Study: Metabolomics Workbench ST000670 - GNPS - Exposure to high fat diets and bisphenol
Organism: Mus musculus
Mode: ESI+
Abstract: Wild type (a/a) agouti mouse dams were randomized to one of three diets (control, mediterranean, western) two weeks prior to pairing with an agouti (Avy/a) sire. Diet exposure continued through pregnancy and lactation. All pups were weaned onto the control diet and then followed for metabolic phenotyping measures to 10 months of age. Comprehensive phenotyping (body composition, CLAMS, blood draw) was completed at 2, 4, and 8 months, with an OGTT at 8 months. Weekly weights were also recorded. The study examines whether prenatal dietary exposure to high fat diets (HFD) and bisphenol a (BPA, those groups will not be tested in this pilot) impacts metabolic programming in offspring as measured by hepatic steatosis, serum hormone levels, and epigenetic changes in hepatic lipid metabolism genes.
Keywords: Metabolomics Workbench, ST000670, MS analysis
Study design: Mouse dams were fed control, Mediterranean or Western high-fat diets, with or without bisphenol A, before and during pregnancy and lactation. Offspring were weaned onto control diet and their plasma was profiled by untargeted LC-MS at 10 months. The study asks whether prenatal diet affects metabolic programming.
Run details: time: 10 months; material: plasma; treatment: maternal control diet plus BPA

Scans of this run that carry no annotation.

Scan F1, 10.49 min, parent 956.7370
<5% at m/z 74.097; 265.253; 313.262; 337.273; 623.506.
5-30% at m/z 339.289; 577.518; 601.518; 625.521; 627.535; 653.552; 677.548; 915.776.
>30% at m/z 575.504; 603.534; 629.547; 651.535; 933.792; 950.817.

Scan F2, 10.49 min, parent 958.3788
<5% at m/z 59.062.
5-30% at m/z 102.128.
>30% at m/z 956.776; 958.374.

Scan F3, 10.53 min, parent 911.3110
<5% at m/z 263.235; 265.251; 339.289; 575.498; 577.517; 605.843; 613.891; 865.765; 900.797.
5-30% at m/z 599.500; 606.847; 607.853; 608.861; 609.867; 610.872; 611.879; 612.885; 627.531; 883.776.
>30% at m/z 601.516; 603.532; 911.309.

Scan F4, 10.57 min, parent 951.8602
<5% at m/z 314.255; 339.290; 626.522; 627.534; 629.547; 630.553; 649.519; 653.550; 654.553; 905.755; 912.801; 948.773.
5-30% at m/z 313.253; 605.549; 606.552; 628.538; 650.521; 651.534; 934.792.
>30% at m/z 603.535; 604.539; 652.537.

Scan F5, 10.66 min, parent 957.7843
<5% at m/z 313.274; 323.272; 339.288; 341.284; 367.320; 603.532; 625.518; 627.532; 629.547; 651.534; 655.562; 917.789.
5-30% at m/z 577.517; 631.562; 653.549; 679.566; 935.802; 952.831.
>30% at m/z 957.787.

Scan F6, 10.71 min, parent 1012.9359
<5% at m/z 339.291; 341.285; 629.552; 651.538; 653.549; 655.566; 657.582; 677.554; 681.583; 943.816.
5-30% at m/z 102.128; 631.567; 961.822; 1012.928.
>30% at m/z 603.535; 679.567; 978.850.

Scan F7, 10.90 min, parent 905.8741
<5% at m/z 869.791; 883.773; 886.814; 902.924.
5-30% at m/z 575.504; 576.507; 577.519; 578.522; 589.554; 607.566; 608.569; 631.566; 888.808.
>30% at m/z 603.535; 604.539; 605.551; 606.554; 632.570.

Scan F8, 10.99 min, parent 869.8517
<5% at m/z 478.392; 551.508; 750.586; 793.777; 810.753.
5-30% at m/z 184.073; 369.350; 565.553; 579.536; 810.792.
>30% at m/z 537.524; 580.539; 581.542; 582.544; 810.603.

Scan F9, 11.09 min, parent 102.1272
<5% at m/z 57.074; 58.067; 59.904; 74.099.
>30% at m/z 60.047; 60.083; 102.129.

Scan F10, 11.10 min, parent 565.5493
<5% at m/z 57.072; 69.070; 307.113; 307.198; 419.253; 475.286; 492.158.
5-30% at m/z 163.113; 251.049; 363.174; 419.229; 475.296; 492.336.
>30% at m/z 492.404; 565.552.

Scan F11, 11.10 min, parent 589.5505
<5% at m/z 57.072; 363.171; 404.832; 475.306; 492.323; 492.442; 565.449.
5-30% at m/z 492.400.
>30% at m/z 565.554; 589.557.

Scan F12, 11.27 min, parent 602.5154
5-30% at m/z 88.114; 449.338; 565.410; 602.523.
>30% at m/z 565.556.

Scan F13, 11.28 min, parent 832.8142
<5% at m/z 565.558.
5-30% at m/z 184.073; 535.542; 559.535; 832.812.
>30% at m/z 786.600.

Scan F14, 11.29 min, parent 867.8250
<5% at m/z 549.485; 563.540; 567.568; 605.551; 619.599; 786.594; 838.775; 838.828.
5-30% at m/z 577.513; 579.535; 580.535; 593.581; 847.811; 867.818.
>30% at m/z 565.552; 591.568; 864.834.

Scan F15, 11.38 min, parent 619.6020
<5% at m/z 57.035; 71.088; 251.046; 251.063; 307.101; 307.117; 325.213; 413.260; 419.233; 429.376; 492.156; 492.207; 492.311; 492.321; 492.331; 492.349; 537.386; 578.940.
5-30% at m/z 363.174; 475.297.
>30% at m/z 492.404; 619.600.

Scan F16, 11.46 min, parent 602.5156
<5% at m/z 175.129.
5-30% at m/z 212.118; 233.173; 427.335; 436.342; 441.318; 442.259; 442.361; 491.193.
>30% at m/z 88.112; 391.279; 425.309; 442.335; 602.523.

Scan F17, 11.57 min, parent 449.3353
<5% at m/z 102.127; 286.969; 362.974; 363.022; 368.341.
>30% at m/z 59.062.

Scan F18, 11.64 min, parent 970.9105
<5% at m/z 622.622; 623.621; 629.554; 647.631; 669.616; 697.648.
5-30% at m/z 601.518; 643.601; 953.888.
>30% at m/z 671.632; 673.647; 949.854; 970.904.

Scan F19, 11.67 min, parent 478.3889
5-30% at m/z 413.266.
>30% at m/z 88.113; 478.389.

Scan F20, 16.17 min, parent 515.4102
<5% at m/z 55.021; 102.128; 125.108; 161.025; 178.960; 260.960; 413.266.
5-30% at m/z 88.114; 342.967; 414.267; 437.214; 455.224.
>30% at m/z 143.016; 329.215; 515.414.

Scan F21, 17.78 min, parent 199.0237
<5% at m/z 56.968; 57.937; 74.096.
5-30% at m/z 98.976; 115.048; 116.971; 116.988; 134.996; 138.969; 139.085; 148.962; 148.972; 148.987; 152.967; 156.979; 157.097; 157.976; 158.010; 194.032; 199.022.
>30% at m/z 175.985; 176.021.

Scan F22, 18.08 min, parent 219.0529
<5% at m/z 158.012; 158.027; 158.997; 177.023; 190.950; 197.043; 200.059; 203.144.
5-30% at m/z 54.988; 56.967; 71.954; 153.010; 159.030; 167.019; 176.022; 177.007; 195.052.
>30% at m/z 98.975; 116.986; 134.996; 177.043; 195.017.
